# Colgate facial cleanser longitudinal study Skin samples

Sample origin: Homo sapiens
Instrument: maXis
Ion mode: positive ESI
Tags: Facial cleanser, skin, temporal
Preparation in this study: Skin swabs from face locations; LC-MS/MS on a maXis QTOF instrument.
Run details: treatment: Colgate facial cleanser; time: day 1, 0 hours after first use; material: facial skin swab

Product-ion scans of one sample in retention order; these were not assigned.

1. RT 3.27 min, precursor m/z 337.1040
#m/z;Int.
130.0701;6
179.0889;3
191.0481;5
193.1275;6
233.1186;5
246.1468;5
257.1065;6
265.1282;4
267.0884;6
295.2003;3
302.2136;4
313.0961;9
314.1785;3
315.1594;3
319.8020;3
335.1384;5
335.1854;9
337.1029;100

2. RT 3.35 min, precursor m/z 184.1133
#m/z;Int.
105.0434;18
125.0817;7
139.0726;18
141.9600;24
156.1311;6
159.9725;30
161.1002;45
165.1273;19
167.1029;25
184.1169;100

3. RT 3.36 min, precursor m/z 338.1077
#m/z;Int.
95.0495;17
95.0833;16
99.0843;19
109.0650;17
148.0826;15
161.0983;19
163.1111;14
167.1015;15
207.0466;16
221.0972;17
222.0748;15
251.0909;17
264.0723;15
274.1857;20
276.2116;15
293.0569;20
336.1731;21
338.1062;100

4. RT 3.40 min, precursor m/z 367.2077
#m/z;Int.
120.0812;11
148.0847;9
167.0795;12
179.0665;9
181.0475;10
207.0873;10
219.1425;9
233.1165;9
247.1352;9
251.0704;10
251.1279;65
252.1281;14
268.1302;11
309.1417;9
342.1213;9
365.1386;47
365.1931;32
367.2089;100

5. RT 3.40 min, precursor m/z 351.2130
#m/z;Int.
121.1073;9
159.0670;5
165.0536;7
167.1012;6
223.0934;6
230.0643;7
233.1171;5
257.1648;11
293.1438;8
311.0121;7
327.1706;6
333.1983;21
335.1416;5
335.2197;6
336.1809;4
349.1985;19
349.2534;5
351.2127;100

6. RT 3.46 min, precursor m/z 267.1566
#m/z;Int.
95.0788;11
97.0989;20
136.0835;12
139.1082;11
185.1006;18
203.1062;15
205.1957;12
207.1381;18
221.0906;19
223.0556;9
227.1940;11
233.1501;13
249.1041;9
267.1551;100

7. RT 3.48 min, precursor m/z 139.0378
#m/z;Int.
108.0541;14
121.0281;100
139.0407;74

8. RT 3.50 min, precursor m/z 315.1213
#m/z;Int.
83.0489;20
97.0941;21
107.0492;89
120.0816;17
137.0928;17
149.0579;100
180.1393;21
203.1275;17
223.1013;25
233.1205;18
239.1034;22
250.2075;22
272.1652;18
273.1382;18
278.2289;21
281.1656;29
313.1040;24
313.2285;18

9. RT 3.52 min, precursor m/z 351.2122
#m/z;Int.
99.0418;12
120.0796;9
139.0838;7
139.1060;6
151.0914;7
173.0706;9
206.0929;6
215.1076;10
217.1341;7
230.1413;8
240.0729;12
294.1756;6
317.1660;7
333.2102;15
349.1618;14
349.2018;26
349.2362;6
351.2093;100

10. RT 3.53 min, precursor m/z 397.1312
#m/z;Int.
153.0813;29
181.0734;22
218.0811;19
225.1087;23
229.1620;34
233.1292;26
233.1589;21
265.1708;32
278.1381;23
297.1598;43
299.1645;100
337.1179;20
356.0974;21
379.1284;25
380.3547;24
395.2062;48
395.2321;37
395.2811;27

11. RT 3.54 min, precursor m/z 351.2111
#m/z;Int.
85.0641;7
99.0432;7
109.0233;6
151.0207;8
158.1160;8
169.0826;6
174.1415;8
187.1581;9
189.0724;7
189.1275;5
216.1223;7
242.1116;7
251.1250;8
329.0889;7
332.1589;5
333.2107;13
349.2006;13
351.2114;100

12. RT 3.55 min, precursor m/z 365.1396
#m/z;Int.
173.1314;9
184.0754;13
187.1394;10
209.1156;8
211.1148;11
233.1007;8
249.0683;10
249.0928;9
287.1586;9
289.0815;11
291.1129;8
293.1982;11
301.1707;9
311.1564;10
319.1355;9
347.1779;13
363.2144;14
365.1348;100

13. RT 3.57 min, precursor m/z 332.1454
#m/z;Int.
137.0613;36
149.0612;100
161.0975;23
167.0760;44
173.1144;20
195.1033;24
196.0456;22
207.0634;22
269.1741;18
271.1087;18
279.1693;27
285.1444;29
297.2078;22
313.2435;38
315.1266;23
315.2170;23
330.1067;18
330.2444;17

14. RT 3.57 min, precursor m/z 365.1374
#m/z;Int.
103.0496;11
155.1111;12
172.0805;18
176.1008;14
179.0683;10
195.0281;11
195.0976;13
201.1249;13
211.0702;11
216.1264;14
245.1900;14
250.1131;10
267.1534;12
303.1784;11
307.1479;10
347.2129;12
363.1815;35
365.1332;100

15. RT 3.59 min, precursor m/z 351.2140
#m/z;Int.
81.0669;12
131.0496;12
133.0950;11
165.0109;13
182.1044;6
193.1217;9
211.0122;15
221.1138;12
233.1606;9
251.1278;10
255.1758;10
292.0691;8
315.1972;13
333.2165;10
335.2260;9
349.1658;9
349.2029;35
351.2118;100

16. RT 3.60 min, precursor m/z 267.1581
#m/z;Int.
99.0447;45
130.9452;32
167.1085;78
173.0556;100
179.1014;36
220.1334;45
225.1111;61
249.1530;67

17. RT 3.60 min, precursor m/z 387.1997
#m/z;Int.
136.1206;11
167.0699;6
171.0995;7
176.0606;6
176.1022;6
215.1319;6
225.1145;7
239.1534;7
283.1629;8
285.1487;6
285.1782;6
286.1147;7
303.2022;7
339.1657;6
351.2103;11
352.1773;7
385.2458;7
387.1992;100

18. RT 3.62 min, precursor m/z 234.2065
#m/z;Int.
142.9804;4
182.1234;8
186.1840;8
190.0627;11
205.0808;8
217.0896;14
234.2089;100

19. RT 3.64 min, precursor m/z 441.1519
#m/z;Int.
89.0581;7
124.0780;9
157.0926;10
163.0785;7
244.1436;8
251.1520;14
273.1412;11
276.0772;9
317.1116;9
319.0969;8
363.1456;8
379.1760;7
389.2305;10
409.2214;8
439.2123;16
439.2373;11
439.2777;11
441.1575;100

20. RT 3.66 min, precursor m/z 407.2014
#m/z;Int.
120.0800;16
146.0924;16
168.0746;17
169.0929;17
195.0636;13
215.1294;22
249.1117;22
251.1272;49
252.1298;22
265.1373;18
313.1178;15
365.1365;14
373.1860;12
390.1995;13
391.1906;25
405.2038;19
405.2382;17
407.2037;100

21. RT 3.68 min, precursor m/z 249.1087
#m/z;Int.
153.0962;6
169.1218;4
171.1013;12
204.0758;7
231.1304;4
243.9948;5
249.1067;100

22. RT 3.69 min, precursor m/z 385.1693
#m/z;Int.
83.0933;39
97.1040;41
151.1478;57
191.0766;43
205.1242;29
205.1583;34
217.0451;37
242.1621;41
250.1727;53
277.0793;41
319.0987;55
321.8544;41
329.2240;30
337.1060;30
353.2155;37
369.1310;100
383.2079;64
383.2518;37

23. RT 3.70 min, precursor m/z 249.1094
#m/z;Int.
138.9715;8
149.0985;12
157.0833;9
189.1248;7
201.0651;4
245.9647;8
247.2320;9
249.1117;100

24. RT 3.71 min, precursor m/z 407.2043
#m/z;Int.
91.0395;18
104.9614;12
140.1505;9
161.0921;9
167.1038;15
203.0682;13
225.1162;9
239.1396;11
251.1273;18
273.0910;9
281.1300;15
293.1336;19
309.1671;9
364.2513;9
389.2076;10
405.1883;18
405.2582;18
407.2099;100

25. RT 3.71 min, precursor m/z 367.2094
#m/z;Int.
99.0463;26
121.9698;15
137.0933;15
151.1137;33
155.1039;15
161.0590;35
181.0961;20
183.1077;32
190.0963;17
247.1205;18
251.1856;17
298.1789;18
309.1737;16
349.1967;28
365.1427;67
365.1879;100
365.2241;19
367.2052;92

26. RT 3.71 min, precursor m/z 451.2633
#m/z;Int.
87.0453;15
89.0555;17
167.0685;18
183.1415;14
191.1073;20
203.1316;14
215.1259;15
244.1331;17
245.1358;15
281.1042;15
282.0544;14
343.0199;14
392.2695;20
416.2485;13
435.2586;17
449.1224;21
449.2491;40
451.2645;100

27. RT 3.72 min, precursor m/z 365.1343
#m/z;Int.
117.0859;13
153.0847;8
167.0718;8
168.1401;10
169.0444;8
179.0648;18
233.1089;10
249.1510;8
249.8894;8
275.2044;9
285.1656;8
291.1720;8
308.1943;7
348.1215;8
363.1794;18
363.2171;10
363.2862;8
365.1337;100

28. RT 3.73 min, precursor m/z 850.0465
#m/z;Int.
97.0648;6
101.0634;6
165.9405;6
167.1094;6
175.0997;7
183.0609;10
183.1141;7
193.0891;7
197.0477;6
237.1450;5
315.1961;9
391.9344;9
431.9412;7
481.0248;5
675.9847;15
808.0007;100
809.0084;28
850.0521;48

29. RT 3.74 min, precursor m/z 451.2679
#m/z;Int.
110.1016;21
125.1062;17
182.0544;14
203.1257;15
215.1242;26
225.1088;20
251.1092;14
261.1367;16
265.1367;14
319.1551;17
329.0831;16
339.1199;17
397.2892;15
432.2267;18
443.7348;18
449.2160;16
449.2568;46
451.2692;100

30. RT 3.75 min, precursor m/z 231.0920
#m/z;Int.
149.0961;4
171.0552;7
193.9646;4
207.0440;2
212.1644;10
213.8533;1
214.1944;3
215.1335;5
231.0919;100

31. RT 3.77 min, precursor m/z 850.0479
#m/z;Int.
147.0804;6
167.1011;4
207.0686;5
236.9662;5
299.9284;10
359.9489;4
437.2147;4
499.2830;4
523.9441;4
543.9678;7
545.7099;6
563.9476;5
563.9927;4
655.9734;7
675.9815;20
808.0002;100
808.9992;28
850.0490;48

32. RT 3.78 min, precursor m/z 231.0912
#m/z;Int.
122.1062;8
155.1050;10
171.1140;8
187.1267;3
213.1082;9
215.1071;5
231.0938;100

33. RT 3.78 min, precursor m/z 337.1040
#m/z;Int.
93.0695;13
109.0636;7
132.0078;6
177.0862;7
178.0485;7
195.0725;8
201.1222;4
209.1182;8
241.1492;5
258.1859;4
261.0870;4
266.1397;10
285.1417;5
291.1647;8
313.2076;7
335.1911;22
335.2722;8
337.1006;100

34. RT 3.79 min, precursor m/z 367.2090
#m/z;Int.
143.1104;31
184.0681;20
191.0995;27
217.9806;35
225.1048;26
226.1121;24
246.1365;29
257.1889;23
261.1184;28
267.1606;20
273.1495;23
311.9987;25
313.1737;28
331.2198;24
333.2454;26
365.1388;69
365.1901;100
365.2222;38

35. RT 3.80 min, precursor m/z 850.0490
#m/z;Int.
141.0904;5
161.0550;8
175.1147;5
210.0858;6
216.1091;5
315.1737;5
347.9816;6
379.1286;5
451.9566;5
563.9515;6
655.9864;6
675.9769;10
701.2336;5
737.2183;5
807.9960;100
809.0143;18
810.0302;5
850.0391;44

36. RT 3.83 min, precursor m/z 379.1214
#m/z;Int.
104.9621;10
117.0665;9
133.0934;12
137.0560;8
157.0963;8
180.1449;7
183.1043;9
189.1277;9
215.1381;9
231.1355;8
233.1192;9
263.2052;8
298.1361;7
302.2199;9
303.0738;8
316.1610;8
361.1942;7
379.1183;100

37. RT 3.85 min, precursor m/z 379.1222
#m/z;Int.
95.0826;73
115.0370;58
133.0958;82
151.1069;80
159.0794;55
160.1396;96
165.1238;100
187.1480;60
229.1533;63
267.0862;79
277.1840;55
288.0506;90
293.1736;49
297.1522;49
319.1890;51
327.1972;63
340.1360;58
368.1280;50

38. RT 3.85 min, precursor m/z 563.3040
#m/z;Int.
115.0785;54
131.0821;50
176.1024;91
177.0544;59
210.1139;64
217.0875;79
235.0870;82
277.0901;62
296.1011;54
300.0782;100
327.1229;55
331.0994;57
355.1250;90
379.1131;52
387.1308;52
390.2753;52
425.2126;58
537.1951;58

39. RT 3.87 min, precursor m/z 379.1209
#m/z;Int.
99.0422;4
127.0741;4
143.0345;5
177.0474;6
179.1451;4
189.1276;6
190.1266;4
217.1598;4
259.1656;5
275.1969;4
283.1652;5
287.0895;6
311.1890;7
342.2361;4
343.2386;5
344.2232;4
362.2598;4
379.1220;100

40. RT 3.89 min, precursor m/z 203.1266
#m/z;Int.
83.0823;4
96.0511;3
97.0975;6
112.0780;5
125.0930;10
125.9606;2
127.1094;5
171.0986;4
185.1130;1
189.1132;3
190.1123;4
203.1295;100

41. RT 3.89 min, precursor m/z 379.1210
#m/z;Int.
121.0981;13
175.1084;12
193.0812;12
228.1793;11
229.1461;16
230.1421;11
233.1885;11
251.1962;11
311.2396;13
359.2176;10
360.2563;10
361.2174;20
361.2766;21
363.2188;9
363.2567;14
377.1728;13
377.2740;12
379.1200;100

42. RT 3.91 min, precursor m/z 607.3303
#m/z;Int.
97.0614;11
117.0907;13
133.0837;17
141.0891;11
165.0850;11
175.0932;21
187.0757;13
197.1130;12
232.1349;11
237.2221;18
259.1319;13
271.1715;10
279.1635;12
305.1979;11
474.1736;13
523.2338;11
605.2803;11
607.3320;100

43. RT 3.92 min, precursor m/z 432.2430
#m/z;Int.
87.0428;12
107.0831;16
125.0934;13
137.0607;12
151.1167;12
164.1387;12
165.0884;13
173.0665;12
180.0870;12
199.1914;11
221.0777;14
253.0822;13
258.1124;20
294.2272;13
304.1236;14
414.2360;24
417.2677;15
432.2400;100

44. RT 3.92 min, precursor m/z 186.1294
#m/z;Int.
141.0868;23
143.0541;14
163.1124;100
167.0668;22
167.1016;53
170.0612;5
181.1250;52
186.1272;56

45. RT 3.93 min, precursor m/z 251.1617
#m/z;Int.
95.0531;100
120.0909;54
149.1266;50
193.1616;30
215.1374;39
217.1902;11
233.2327;25
249.1566;33

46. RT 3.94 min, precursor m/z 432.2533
#m/z;Int.
115.0831;20
137.0582;23
139.1098;57
153.0897;21
159.0422;26
159.1121;21
170.1174;100
185.1199;34
225.1071;19
227.1277;68
240.1016;29
244.1535;43
245.1392;39
250.1872;22
286.1104;26
304.1147;25
399.2455;21
414.2519;59

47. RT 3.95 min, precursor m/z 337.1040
#m/z;Int.
97.0117;7
99.0432;17
125.0874;13
146.0341;11
161.0893;18
182.1240;16
207.1262;24
209.0992;12
220.0710;25
222.1315;10
231.1305;13
233.1471;11
235.0603;14
238.1763;16
321.1955;16
335.1816;19
335.2181;20
337.1007;100

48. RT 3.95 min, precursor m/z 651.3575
#m/z;Int.
105.0671;17
107.0862;16
151.0759;12
160.0838;13
161.0670;15
169.0862;15
177.1160;12
186.1062;16
191.0626;16
205.0800;12
219.1451;16
235.0969;16
272.1014;12
273.1656;13
337.1017;16
435.2708;15
588.3029;13
651.3617;100

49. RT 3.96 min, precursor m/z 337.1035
#m/z;Int.
97.1000;5
125.1338;5
175.1105;5
189.1083;5
209.1651;4
215.1249;5
235.1605;4
261.1127;5
261.1839;7
277.1816;5
290.2158;5
293.2141;5
317.2584;5
319.1894;6
321.1654;6
335.1863;5
335.2166;9
337.1049;100

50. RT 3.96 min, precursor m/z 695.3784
#m/z;Int.
97.0678;7
145.0849;5
149.1286;5
167.0747;5
169.0992;5
180.0789;6
191.0023;5
199.1859;6
225.0727;7
270.1625;5
339.1852;5
341.1401;5
365.1292;8
621.3427;5
656.3271;5
692.4285;7
693.3790;5
695.3863;100

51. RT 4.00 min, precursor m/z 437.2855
#m/z;Int.
119.0849;9
171.1032;10
191.1111;6
192.1576;7
198.9994;6
205.1525;10
213.1184;9
227.1791;6
233.0757;7
265.1357;6
304.2176;6
315.1568;6
363.1758;9
401.2290;8
419.2692;8
435.1673;8
435.2658;50
437.2823;100

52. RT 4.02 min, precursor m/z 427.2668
#m/z;Int.
124.0506;24
125.0978;33
156.1005;24
165.0892;20
183.1059;27
195.0618;27
214.0628;23
247.1840;28
277.2074;22
303.0853;35
338.1195;23
384.1693;21
409.2190;27
409.2518;21
425.1704;44
425.2140;35
425.2444;33
427.2678;100

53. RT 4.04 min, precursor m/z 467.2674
#m/z;Int.
115.0756;50
139.0518;44
139.1133;41
161.0962;55
167.0676;48
167.0896;51
194.0461;51
204.1027;41
213.1112;43
249.1084;44
251.1229;99
279.1322;41
293.1277;55
299.1872;50
311.2277;47
412.2135;42
449.2579;66
465.2717;100

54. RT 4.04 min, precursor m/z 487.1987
#m/z;Int.
133.0881;6
134.1076;6
143.0736;6
159.0861;6
161.0984;6
165.0543;6
165.1259;8
178.0564;9
191.0690;7
265.1751;6
271.0950;6
293.1097;11
309.1408;6
325.1441;100
326.1481;23
327.1554;9
415.2663;8
485.2984;6

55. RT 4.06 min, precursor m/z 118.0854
#m/z;Int.
77.0202;17
118.0849;100

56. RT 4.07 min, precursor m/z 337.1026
#m/z;Int.
111.0852;32
207.1411;16
210.0085;5
242.1618;16
278.1796;22
281.0963;12
293.0472;22
314.1532;14
319.1898;39
326.8656;18
335.2033;29
335.2281;21
337.0990;100

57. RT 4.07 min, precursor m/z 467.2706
#m/z;Int.
101.0609;15
119.0449;12
139.0535;12
139.1109;10
155.1052;12
172.1371;11
177.0454;13
190.0904;10
233.1369;13
239.1119;10
251.0467;13
252.1197;10
291.1940;10
293.1419;23
422.2508;13
449.2715;26
465.2502;30
467.2766;100

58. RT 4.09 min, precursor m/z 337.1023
#m/z;Int.
133.1050;13
143.0917;12
177.0545;9
195.1408;12
209.1179;9
217.1263;15
236.2066;11
257.1377;10
265.1274;11
273.1889;16
291.1867;7
307.0985;5
329.1914;9
335.1592;11
337.1007;100

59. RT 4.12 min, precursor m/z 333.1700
#m/z;Int.
95.0873;22
149.0627;50
156.1763;30
167.0701;64
169.0607;20
184.0998;16
238.0628;16
253.1721;16
273.1722;43
277.2076;19
297.2256;33
313.1769;26
315.1016;21
315.1678;100
316.1771;16
317.2211;26
331.1250;19
331.1955;35

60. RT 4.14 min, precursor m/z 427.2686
#m/z;Int.
125.0913;29
155.1150;32
167.0593;27
189.1315;42
190.0959;29
192.0843;42
205.0491;26
211.1258;33
213.1103;44
259.1603;28
261.1079;26
267.1674;28
295.1859;30
353.2088;32
388.1285;31
389.2303;36
411.2097;32
427.2658;100

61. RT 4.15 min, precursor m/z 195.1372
#m/z;Int.
80.0573;11
83.0875;12
91.0536;8
93.0685;33
95.0827;21
99.0794;6
107.0506;8
121.1006;12
125.0588;10
135.1181;18
159.1181;22
160.1213;6
167.1358;7
177.0979;13
178.1294;8
195.1357;100

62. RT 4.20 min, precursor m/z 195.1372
#m/z;Int.
81.0681;33
107.0858;19
134.1032;25
135.1167;20
159.1153;27
165.1256;10
171.9620;17
172.0552;17
177.1253;33
195.1396;100

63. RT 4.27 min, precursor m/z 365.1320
#m/z;Int.
123.1137;8
125.0970;17
151.1121;8
167.0681;16
199.1127;14
223.2146;8
233.1455;8
254.1537;14
263.0801;9
265.1422;8
275.2014;9
319.1514;10
324.0747;7
327.2246;7
347.2371;7
363.1884;10
363.2249;12
365.1362;100

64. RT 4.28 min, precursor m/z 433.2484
#m/z;Int.
125.0972;18
171.0972;9
181.0444;10
189.1127;21
208.0694;8
225.0755;6
227.1283;100
228.1306;9
245.1375;92
246.1399;12
246.1705;7
249.1077;9
295.1505;6
397.2198;15
414.2169;8
415.2317;66
416.2308;7
431.2115;8

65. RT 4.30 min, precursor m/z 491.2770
#m/z;Int.
157.0961;25
158.0708;21
165.0874;20
246.1380;23
251.1271;22
294.0531;23
335.1746;71
336.1893;21
415.2362;34
416.2362;28
455.1816;19
456.2813;20
467.1699;20
471.2478;21
472.2864;22
475.2296;20
489.2695;27
491.2722;100

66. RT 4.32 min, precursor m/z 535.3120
#m/z;Int.
99.0404;8
133.0830;18
175.0692;11
177.0546;9
177.1111;17
239.1389;13
267.1612;8
296.2650;9
341.2115;9
372.2631;8
407.1537;11
431.2390;8
437.2650;9
477.2779;9
506.3046;8
507.2004;12
533.3116;18
535.3170;100

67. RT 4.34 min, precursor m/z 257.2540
#m/z;Int.
76.0730;19
103.0748;6
117.0843;15
199.1055;5
199.1272;4
203.1797;18
212.2011;75
213.2033;60
214.2012;7
239.1119;23
241.0967;15
257.2572;100

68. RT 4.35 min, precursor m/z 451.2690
#m/z;Int.
159.0752;23
162.0954;17
193.0891;18
227.1305;18
263.0954;16
269.1095;15
277.1801;20
279.1147;14
301.1391;17
313.1577;16
333.1669;18
415.2349;46
417.2325;14
437.2017;18
448.2918;16
449.2617;16
449.2863;23
451.2732;100

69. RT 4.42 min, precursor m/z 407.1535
#m/z;Int.
113.0550;9
121.0641;8
163.0722;12
165.0823;9
167.1462;8
171.0843;11
198.0658;9
234.0882;12
241.1413;9
271.1678;9
281.2239;8
311.1331;10
336.2017;9
369.2923;9
371.2489;13
389.2332;10
405.2514;9
407.1513;100

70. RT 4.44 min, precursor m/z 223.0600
#m/z;Int.
95.0479;78
109.0994;79
223.0595;100

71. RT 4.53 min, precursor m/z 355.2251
#m/z;Int.
123.0788;57
171.0959;41
218.1420;53
223.1091;44
279.1552;82
295.2088;19
299.1549;40
301.2152;82
317.2111;45
318.2184;14
335.2229;100
336.1437;23
337.2399;31
338.1873;56
338.2545;51
353.2154;43

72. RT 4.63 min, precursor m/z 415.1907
#m/z;Int.
125.0961;13
153.0899;10
173.0958;8
183.1022;9
183.1351;16
227.1270;18
277.2421;9
309.2088;9
315.1253;13
322.2530;9
333.1433;45
334.1372;9
335.1307;9
351.1528;100
353.1366;9
369.1611;31
387.1716;9
399.2401;17

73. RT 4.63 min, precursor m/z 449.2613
#m/z;Int.
99.0432;9
121.0424;9
139.0533;12
140.1114;9
157.0993;8
175.1126;8
183.1057;10
201.1165;8
211.1744;10
247.1300;7
261.1432;9
311.2220;9
326.1729;12
398.2289;8
411.2510;7
421.1574;8
433.2363;10
449.2619;100

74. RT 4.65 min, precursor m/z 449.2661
#m/z;Int.
95.0852;9
116.0414;16
121.0423;16
127.0767;8
139.0442;12
139.0716;11
150.1366;9
157.0773;11
159.1153;6
163.1436;5
261.1401;9
263.1578;6
322.2233;10
335.1877;9
388.1009;8
403.2359;5
431.2647;7
449.2626;100
